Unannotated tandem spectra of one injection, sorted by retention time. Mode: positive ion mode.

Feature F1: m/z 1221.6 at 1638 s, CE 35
strong [>20%]: 1090.0,990.1,978.2
weak [<20%]: 877.9,890.2,1063.3,866.1,867.0,666.3,778.1,768.0,1069.7,610.6,766.0,1015.5,1178.0,678.1,1191.6,979.2,1057.3,847.1,957.9,887.5,747.0,743.5,832.8,898.5,437.1

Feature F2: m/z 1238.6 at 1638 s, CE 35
strong [>20%]: 649.1,457.2,825.0,777.3,627.7,798.4,898.7,649.7,1069.5,1209.2,1068.6,861.3,678.8,763.1,750.2,549.0,745.1,1112.4,877.4,613.3,501.1,816.4,1189.5,599.4,566.4
weak [<20%]: 1175.3,503.3,1057.3

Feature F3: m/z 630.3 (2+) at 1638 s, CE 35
strong [>20%]: 564.3,542.3,1127.3,585.4,519.3,775.1,497.3,498.3,757.1,586.5,555.3,849.2,611.4
weak [<20%]: 612.3,467.2,533.3,476.3,607.3,489.2,543.4,616.2,867.3,717.3,421.4,511.3,524.3,643.1,388.3

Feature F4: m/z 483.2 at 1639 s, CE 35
strong [>20%]: 465.3,439.3,231.0,464.5,437.3,249.1,379.1
weak [<20%]: 235.0,419.4,321.2,392.7,451.4,474.5,359.4,397.4,453.1,381.2,429.3,303.3,361.2,453.9,436.3,463.3,239.3,291.2,450.2,353.3,423.5

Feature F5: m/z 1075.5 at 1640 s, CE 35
strong [>20%]: 649.1,457.3,810.7,603.1,634.8,567.1,942.6,502.9,797.0
weak [<20%]: 1057.4,943.2,781.1,1056.4,631.1,613.1,1011.5,1055.5,411.1,1012.6,1029.4,1031.5,1043.4,572.9,780.5,929.0,1021.1,698.3,825.9

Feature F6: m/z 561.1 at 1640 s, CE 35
strong [>20%]: 313.2

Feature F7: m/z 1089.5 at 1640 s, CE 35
strong [>20%]: 1045.4,1071.5,1053.5,504.0,825.3,675.0,1012.3,849.5,1003.6,1043.9
weak [<20%]: 1029.6,701.5,597.4,933.4,875.4,880.1,409.2,927.7,1057.3,601.3,919.4,737.4,581.5,651.5,407.3,756.9,365.2

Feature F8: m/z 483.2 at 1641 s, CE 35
strong [>20%]: 465.5,439.4,464.8,249.0,437.0,447.3,451.4,437.6
weak [<20%]: 474.2,235.1,393.0,231.2,409.1,379.3,383.4,320.3,475.0,277.2,419.1,466.5,303.2,257.3,411.7,463.3,441.4,423.1,233.2,446.5

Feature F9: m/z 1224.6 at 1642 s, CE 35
strong [>20%]: 1091.8,700.8,928.4,1202.4,1061.8,600.3,1206.6,1198.7,656.0,751.3,1028.9,916.2,457.3,900.4,475.4,851.6,575.6,1161.0,1180.7,1098.8,926.6
weak [<20%]: 666.3,918.6,1047.8,602.8,566.9,1060.9,664.8

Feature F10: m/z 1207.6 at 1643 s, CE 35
strong [>20%]: 1189.4,907.5,1163.5,1056.9,688.3,685.3
weak [<20%]: 1144.6,635.0,464.5,1081.1,1121.3,1099.7,1010.3,470.8,649.3,691.0,848.2,1004.2,667.2,573.3

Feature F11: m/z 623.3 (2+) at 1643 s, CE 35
strong [>20%]: 533.3,1113.6,497.3,502.2,519.3,592.3,557.3,542.4,1083.4,579.5,703.4,835.2,1112.8,511.3,524.2
weak [<20%]: 609.3,381.1,535.2,605.4,591.4,372.3,581.1,491.2,480.4,600.3,501.4,614.3,601.5

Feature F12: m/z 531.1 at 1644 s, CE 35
strong [>20%]: 283.1

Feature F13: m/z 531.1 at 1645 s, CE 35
strong [>20%]: 283.1

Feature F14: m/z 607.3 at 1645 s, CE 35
strong [>20%]: 589.2,571.2,588.4,575.5,553.2,598.3,503.0
weak [<20%]: 341.2,563.4,561.1,574.3,323.4,590.7,545.3,430.2,533.9,522.9,359.4,541.1,546.3,333.3,579.1,573.3,561.8,475.2,519.4,269.2,287.3

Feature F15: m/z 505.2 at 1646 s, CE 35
strong [>20%]: 401.3
weak [<20%]: 287.1,257.1

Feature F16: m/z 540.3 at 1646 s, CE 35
strong [>20%]: 395.0,377.0,359.1,522.2,523.0,508.0,315.1,248.9
weak [<20%]: 394.3,504.8,341.2,417.1,340.5,231.0,255.1,237.2,496.5,531.1,477.1,416.0,213.0,493.7,487.2,490.2,481.3,436.1,516.1,469.0

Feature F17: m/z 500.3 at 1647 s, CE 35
strong [>20%]: 482.7,249.1,408.8
weak [<20%]: 217.1,464.8,304.9,231.0,467.3,457.4,216.4,464.0,446.9,481.2,426.8,337.1,455.3,463.2,391.0,322.8,287.1,373.0,375.2,374.4,480.5,468.3,266.8,160.9,357.2

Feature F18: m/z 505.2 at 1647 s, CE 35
strong [>20%]: 401.3
weak [<20%]: 287.1

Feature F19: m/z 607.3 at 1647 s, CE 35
strong [>20%]: 589.2,571.2
weak [<20%]: 575.4,563.5,341.2,562.6,517.0,527.2,553.3,591.9,545.5,519.2,359.1,323.2,503.0,590.4,598.5,540.1,327.2,432.2,587.2,554.3,573.2,255.2,508.3,547.5,363.3,440.2

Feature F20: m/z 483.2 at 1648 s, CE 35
strong [>20%]: 465.2,439.3,423.2,437.3,409.1,474.2,464.6
weak [<20%]: 397.3,235.3,395.3,231.2,419.4,447.1,421.3,379.1,217.2,358.4,249.0,451.3,305.1,361.3,467.0,253.2,373.2,277.4,337.3,335.3,275.9

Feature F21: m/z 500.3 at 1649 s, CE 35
strong [>20%]: 482.7,249.0,408.9,464.4
weak [<20%]: 467.2,217.1,231.0,305.0,481.1,457.3,468.3,390.8,160.9,446.9,266.9,216.4,374.4,455.3,337.3,480.5,426.9,463.1,375.1,287.1,476.3,373.3,235.0,322.9

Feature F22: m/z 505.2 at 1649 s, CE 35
strong [>20%]: 401.3
weak [<20%]: 287.2

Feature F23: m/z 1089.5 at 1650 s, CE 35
strong [>20%]: 913.7,977.1,1045.5,1071.6,1053.4,849.7,998.7,767.4,1004.5,528.9,809.6,933.5,619.4,1001.8
weak [<20%]: 647.2,757.4,792.4,357.1,1043.6,717.2,486.5

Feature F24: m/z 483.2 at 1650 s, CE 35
strong [>20%]: 465.0,439.4,408.9,423.2,379.3,447.1,359.3
weak [<20%]: 473.7,353.3,217.3,425.5,437.5,303.4,451.3,249.1,466.6,436.8,397.4,419.4,394.7,231.0,396.5,395.5,309.2,374.4,421.3,402.6,219.2

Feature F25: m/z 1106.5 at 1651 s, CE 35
strong [>20%]: 457.4,561.4,1060.4,1088.3,1033.6,632.6,1079.0,648.5,1061.6,662.6,660.9,575.2,935.2,943.9,858.7,421.3,763.1,850.1,766.7,1062.7,1069.9,994.6,1077.5,949.8,823.3,540.7,1089.1,842.5

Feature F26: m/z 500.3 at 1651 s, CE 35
strong [>20%]: 482.8,249.0,467.3,409.0
weak [<20%]: 481.1,216.9,464.7,490.0,231.2,463.3,457.4,305.1,410.6,468.3,408.3,481.9,455.4,446.8,373.1,375.1,476.1,426.3,390.9,466.3,433.1,432.5,267.0,456.4

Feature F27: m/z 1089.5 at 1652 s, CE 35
strong [>20%]: 1071.2,1045.4,422.6,1073.8,881.0
weak [<20%]: 927.9,617.0,959.5,913.4,1024.5,1017.6,937.3,758.1,449.8,970.5,1071.9,909.5,675.4,1057.5,618.6,745.7,951.3,935.8,967.0

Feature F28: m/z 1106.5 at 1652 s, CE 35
strong [>20%]: 888.6,1088.6,457.3,1062.5,660.6,1060.5,967.4,988.0,1077.6,585.6,1030.5,526.1,1018.0,899.4,1022.8,648.1,519.5,720.8,948.4,1059.5,955.8
weak [<20%]: 995.9,454.8,916.9,359.4,908.5,806.4,747.4

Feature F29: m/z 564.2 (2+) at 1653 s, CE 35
strong [>20%]: 498.3,476.2,555.2
weak [<20%]: 546.3,467.3,717.3,458.3,699.4,625.0,542.3,849.0,643.1,541.2,533.3,454.4,410.3,449.3,489.3,977.3,425.2,401.3

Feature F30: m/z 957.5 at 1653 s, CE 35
strong [>20%]: 913.3,939.1,907.1,619.4,925.3,853.4,795.4,827.4,377.5,896.1,879.5,780.4,909.6,840.2,473.3,884.8,939.8,687.3,338.9,911.1,940.5,749.3,745.3,881.9,517.1
weak [<20%]: 567.4,447.1,497.3

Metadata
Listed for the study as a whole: Medicago truncatula, blank sample
Instrument: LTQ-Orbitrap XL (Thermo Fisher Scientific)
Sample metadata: cultivar: Jemalong A17; organism: Medicago truncatula; treatment: 15N-labeled
Study: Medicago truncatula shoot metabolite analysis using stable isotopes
